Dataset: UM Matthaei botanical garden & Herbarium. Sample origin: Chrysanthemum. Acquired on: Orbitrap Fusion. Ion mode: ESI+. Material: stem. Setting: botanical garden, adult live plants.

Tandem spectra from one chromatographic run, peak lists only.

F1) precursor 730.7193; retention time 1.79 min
[122.9248,68]
[190.9120,35]
[206.8860,36]
[258.8995,33]
[274.8734,100]
[290.8474,17]
[342.8604,7]
[358.8343,6]
[410.8479,5]
[426.8248,3]

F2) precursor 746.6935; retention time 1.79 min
[82.9149,2]
[122.9248,62]
[190.9120,26]
[206.8861,52]
[258.8996,13]
[274.8734,100]
[290.8475,35]
[342.8612,6]
[358.8340,4]
[426.8225,5]

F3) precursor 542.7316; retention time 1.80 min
[122.9248,61]
[206.8861,100]
[277.1639,2]
[290.8474,26]

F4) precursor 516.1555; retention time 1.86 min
[174.0386,28]
[185.0417,8]
[203.0523,10]
[365.1055,100]

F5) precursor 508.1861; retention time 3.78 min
[75.0725,2]
[82.9349,3]
[98.9759,3]
[158.9967,10]
[177.0072,6]
[213.0388,3]
[287.0971,5]
[303.1264,7]
[305.1064,43]
[321.1371,16]
[323.1168,46]
[334.8855,4]
[334.9203,8]
[341.1273,9]
[347.1164,54]
[365.1267,14]
[467.1592,100]
[467.2603,4]
[485.1700,68]

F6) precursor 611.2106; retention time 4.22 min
[82.8675,2]
[90.9829,2]
[175.0366,11]
[209.8457,2]
[274.9059,2]
[287.0549,19]
[356.0725,3]
[379.1219,2]
[385.1280,2]
[415.1363,3]
[502.3223,2]
[507.3050,2]
[550.7379,2]
[581.1995,22]
[611.2101,100]

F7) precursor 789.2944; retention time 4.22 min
[65.9659,3]
[81.9577,3]
[170.0204,3]
[203.9802,4]
[205.0477,26]
[211.9869,3]
[300.9557,3]
[351.1069,6]
[353.7647,3]
[424.1114,3]
[430.1591,4]
[438.6889,3]
[482.8728,4]
[493.0690,4]
[591.2021,4]
[627.2424,19]
[674.2528,4]
[725.9158,5]
[789.2941,100]

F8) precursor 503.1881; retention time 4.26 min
[82.9317,2]
[96.9203,2]
[160.1396,1]
[224.0860,2]
[317.0842,2]
[333.0778,6]
[334.8874,2]
[335.0940,3]
[428.1447,10]
[471.1184,2]
[471.1843,30]
[503.1909,100]

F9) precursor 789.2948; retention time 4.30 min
[78.9670,5]
[205.0474,30]
[334.8604,13]
[334.9001,16]
[351.1075,11]
[430.1588,6]
[627.2379,15]
[663.7634,6]
[746.2899,8]
[789.2925,100]

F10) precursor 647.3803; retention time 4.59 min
[88.9227,3]
[205.2616,3]
[206.1178,57]
[229.8274,3]
[277.1919,22]
[294.1936,4]
[334.8916,7]
[334.9262,6]
[499.3291,5]
[647.3805,100]

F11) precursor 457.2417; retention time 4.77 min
[97.0436,2]
[134.1540,2]
[220.0683,2]
[271.0428,4]
[287.0380,9]
[289.0537,4]
[381.1547,2]
[413.1791,3]
[425.1415,21]
[457.2408,100]

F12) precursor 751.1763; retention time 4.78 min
[82.9266,4]
[219.0180,4]
[309.0646,72]
[309.3781,4]
[327.0749,30]
[330.0718,6]
[334.9016,6]
[334.9355,9]
[341.3482,4]
[351.0754,100]
[369.0857,12]
[395.0647,6]
[435.8111,4]

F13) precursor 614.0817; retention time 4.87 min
[114.0674,6]
[130.1342,7]
[176.7810,6]
[321.8601,7]
[325.0064,10]
[343.0127,26]
[361.0229,100]
[379.0337,21]
[385.0213,13]
[403.0331,14]
[427.0274,11]
[475.9909,9]
[487.0556,33]
[505.0659,12]
[523.0772,28]
[529.0730,8]
[547.0739,36]
[565.0875,10]
[591.0659,15]

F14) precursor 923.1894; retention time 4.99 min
[143.9187,5]
[261.0256,5]
[271.0602,59]
[301.0710,100]
[349.3837,4]
[420.5010,4]
[447.0923,22]
[477.1043,31]
[772.4435,5]

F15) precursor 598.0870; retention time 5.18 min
[97.0290,6]
[199.0060,4]
[282.7336,4]
[309.0071,9]
[327.0174,28]
[345.0286,100]
[363.0372,23]
[369.0285,15]
[381.0305,4]
[383.0437,4]
[387.0387,14]
[399.0392,4]
[411.0385,4]
[435.0434,5]
[453.0537,10]
[471.0593,23]
[489.0733,12]
[495.0594,8]
[507.0822,31]
[513.0746,8]
[525.0881,5]
[531.0800,47]
[549.0876,7]
[569.0689,5]
[575.0713,11]

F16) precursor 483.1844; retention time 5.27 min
[147.0443,29]
[163.0392,38]
[168.9212,9]
[217.1219,11]
[227.0524,13]
[235.1306,14]
[245.0637,42]
[267.0662,9]
[271.0424,60]
[303.0875,11]
[397.1833,43]
[429.9054,10]
[439.1870,100]
[455.0256,11]

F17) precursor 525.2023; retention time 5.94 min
[158.9972,6]
[173.0126,9]
[177.0076,3]
[191.0235,4]
[201.0057,4]
[219.0185,7]
[245.0647,5]
[259.1671,3]
[261.1833,6]
[277.1785,3]
[287.0377,12]
[289.0536,17]
[319.1599,4]
[337.1709,9]
[379.1816,7]
[439.2002,81]
[457.2115,100]
[460.2071,4]
[480.2304,4]
[481.2184,36]
[499.2216,31]

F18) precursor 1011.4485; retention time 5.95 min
[72.9322,4]
[102.9740,5]
[266.0926,6]
[329.7200,5]
[379.1767,5]
[439.2001,64]
[457.2111,100]
[481.2113,89]
[499.2218,86]
[500.2249,5]
[522.2402,6]
[525.2005,69]
[611.9672,5]
[691.2075,6]

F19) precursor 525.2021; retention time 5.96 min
[61.0867,2]
[158.9968,7]
[173.0125,7]
[174.8434,3]
[177.0070,4]
[201.0070,4]
[219.0175,6]
[259.1685,4]
[261.1834,3]
[277.1754,3]
[287.0377,7]
[289.0530,11]
[319.1592,5]
[337.1688,14]
[379.1787,5]
[439.2002,86]
[457.2115,100]
[480.2270,4]
[481.2053,44]
[499.2227,35]

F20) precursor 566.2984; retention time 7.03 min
[82.9045,3]
[137.8303,2]
[152.0569,6]
[217.8853,3]
[265.1791,3]
[335.1764,7]
[335.2187,6]
[335.2509,3]
[338.7133,2]
[342.1559,42]
[474.2108,4]
[510.2330,10]
[536.2775,3]
[566.2971,100]

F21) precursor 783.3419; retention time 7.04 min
[82.9213,8]
[125.9799,7]
[135.0799,7]
[184.0735,8]
[212.2394,7]
[241.0096,7]
[335.1426,31]
[423.8593,9]
[530.8674,8]
[596.6754,7]
[746.3220,14]
[783.3438,100]

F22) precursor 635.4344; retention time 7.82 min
[59.0499,4]
[131.1068,7]
[163.0728,24]
[177.0885,100]
[179.1041,33]
[193.1198,33]
[207.0991,37]
[209.1149,11]
[223.1303,74]
[239.1253,28]
[251.1259,3]
[253.1408,34]
[255.1567,6]
[269.1353,4]
[269.1726,2]
[285.1680,6]
[293.1729,2]
[297.1674,4]
[325.1982,4]
[339.2144,3]
[355.2103,3]
[369.2260,3]

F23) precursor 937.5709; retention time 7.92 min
[71.0861,2]
[83.0862,2]
[253.1342,6]
[364.1756,2]
[400.1664,3]
[404.1965,31]
[432.1919,24]
[460.1873,11]
[489.9728,2]
[491.2034,4]
[492.2133,91]
[523.2339,26]
[525.2090,4]
[539.2310,3]
[540.2419,4]
[549.2094,3]
[565.2480,3]
[567.2219,3]
[577.2051,3]
[599.2508,47]
[609.2338,6]
[627.2454,100]
[659.2708,63]
[659.3563,3]
[682.3507,3]
[747.3853,2]
[797.7537,2]
[937.5804,28]

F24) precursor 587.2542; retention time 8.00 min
[98.9846,84]
[135.0806,17]
[155.0468,18]
[161.0961,2]
[173.0961,2]
[183.0573,4]
[191.1071,3]
[211.1094,7]
[227.0834,100]
[361.1771,3]

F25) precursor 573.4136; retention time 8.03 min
[95.0860,1]
[109.1014,1]
[261.1462,13]
[261.2211,1]
[264.2684,1]
[265.2739,2]
[266.2557,1]
[272.2580,1]
[273.2623,1]
[282.2794,4]
[283.2828,5]
[300.2890,2]
[301.2930,2]
[313.2738,2]
[317.1725,7]
[519.4941,1]
[537.5082,3]
[555.5181,17]
[573.4128,100]

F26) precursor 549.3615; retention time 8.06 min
[59.0500,3]
[131.1069,6]
[163.0728,35]
[177.0884,100]
[179.1040,14]
[193.1197,8]
[207.0990,88]
[209.1147,13]
[223.1303,45]
[239.1251,29]
[251.1255,3]
[253.1408,67]
[255.1575,2]
[269.1358,17]
[283.1517,10]
[285.1660,3]
[293.1720,2]
[315.1778,9]
[325.1981,4]
[355.2091,2]
[369.2236,5]

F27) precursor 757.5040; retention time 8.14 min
[184.0734,100]
[185.0771,13]
[639.4041,7]
[757.5040,98]

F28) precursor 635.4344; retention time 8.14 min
[59.0500,4]
[131.1069,5]
[163.0728,25]
[177.0884,100]
[179.1041,32]
[193.1198,35]
[207.0990,43]
[209.1147,11]
[223.1303,87]
[239.1252,16]
[251.1252,4]
[253.1409,40]
[255.1565,6]
[267.1562,3]
[269.1388,2]
[269.1725,5]
[285.1677,4]
[293.1738,3]
[325.1982,5]
[339.2149,4]
[369.2242,6]

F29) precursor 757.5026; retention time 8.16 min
[86.0971,3]
[184.0734,95]
[185.0770,14]
[639.4054,7]
[757.5037,100]

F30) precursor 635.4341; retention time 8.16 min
[59.0500,5]
[131.1070,5]
[163.0728,23]
[177.0884,100]
[179.1040,32]
[193.1198,33]
[207.0991,46]
[209.1148,10]
[223.1303,86]
[239.1252,17]
[251.1247,4]
[253.1408,35]
[255.1566,5]
[269.1729,3]
[285.1672,3]
[293.1715,2]
[325.1990,5]
[339.2144,3]
[355.2093,2]
[369.2238,5]

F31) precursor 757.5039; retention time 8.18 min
[86.0970,3]
[184.0734,100]
[185.0771,13]
[639.4048,5]
[757.5034,65]

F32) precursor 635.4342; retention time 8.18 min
[59.0500,4]
[131.1069,5]
[163.0728,24]
[177.0884,100]
[179.1040,31]
[193.1198,37]
[207.0990,46]
[209.1146,12]
[223.1302,87]
[239.1250,18]
[251.1250,4]
[253.1408,31]
[255.1556,4]
[269.1354,4]
[269.1719,3]
[285.1660,4]
[293.1732,2]
[297.1678,2]
[325.1987,5]
[339.2139,2]
[369.2246,5]

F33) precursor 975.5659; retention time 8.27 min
[347.0952,1]
[405.1354,1]
[519.2924,2]
[535.2886,1]
[681.3453,16]
[697.3403,10]
[813.5092,3]
[888.6467,1]
[975.5640,100]

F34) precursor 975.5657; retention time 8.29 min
[97.0287,1]
[347.0951,1]
[365.1087,1]
[405.1364,1]
[519.2958,2]
[535.2873,2]
[681.3456,14]
[697.3404,11]
[813.5096,4]
[975.5638,100]

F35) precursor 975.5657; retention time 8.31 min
[347.0964,1]
[365.1046,1]
[405.1366,1]
[519.2911,1]
[535.2887,1]
[681.3458,13]
[697.3407,11]
[813.5134,4]
[975.5640,100]

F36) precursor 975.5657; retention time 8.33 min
[347.0940,1]
[361.2170,1]
[405.1374,1]
[519.2896,1]
[535.2912,1]
[627.7534,1]
[681.3461,12]
[697.3404,13]
[813.5112,3]
[975.5637,100]

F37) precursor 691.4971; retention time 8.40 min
[59.0500,4]
[131.1068,4]
[177.0884,100]
[193.1199,67]
[207.0990,32]
[209.1505,2]
[223.1304,83]
[239.1615,4]
[251.1263,3]
[253.1407,21]
[265.1763,7]
[267.1562,2]
[269.1726,8]
[295.1882,23]
[311.2185,4]
[325.1985,2]
[339.2142,3]
[341.2291,4]
[351.2148,3]
[407.2385,2]
